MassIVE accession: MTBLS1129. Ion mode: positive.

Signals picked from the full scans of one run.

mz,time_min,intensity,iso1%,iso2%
106.059,10.58,3.0e4,-,-
361.234,10.58,2.4e4,22,-
359.239,10.58,1.9e4,18,-
145.263,10.58,1.6e4,-,-
121.966,10.58,1.5e4,-,-
149.930,10.58,1.4e4,-,-
713.438,10.58,1.2e4,-,-
138.102,10.58,1.1e4,-,-
532.384,10.58,1.1e4,31,-
301.072,10.58,9.2e3,18,-
326.876,10.58,7.4e3,-,-
447.902,10.58,7.0e3,-,-
118.122,10.58,3.4e4,-,-
158.963,10.58,3.3e4,-,-
125.086,10.58,3.3e4,-,-
441.236,10.58,3.2e4,20,-
661.535,10.58,2.9e4,36,-
669.415,10.58,2.7e4,32,-
166.107,10.58,1.8e4,-,-
236.070,10.58,1.7e4,-,-
148.087,10.58,1.5e4,-,-
587.464,10.58,1.2e4,44,-
576.409,10.58,1.1e4,-,-
531.207,10.58,1.0e4,-,-
189.113,10.58,9.4e3,-,-
191.127,10.58,6.7e3,-,-
204.123,10.58,6.6e3,-,-
162.102,10.58,6.3e3,-,-
177.113,10.58,5.6e3,-,-
610.181,10.58,5.5e3,56,61
190.107,10.58,5.3e3,-,-
100.111,10.58,5.2e3,-,-
261.130,10.59,4.0e4,-,-
487.277,10.59,1.5e4,-,-
509.260,10.59,1.1e4,27,-
620.437,10.59,9.6e3,35,-
110.070,10.59,8.6e3,-,-
599.196,10.59,7.6e3,-,-
206.138,10.59,5.5e3,-,-
207.123,10.59,5.3e3,-,-
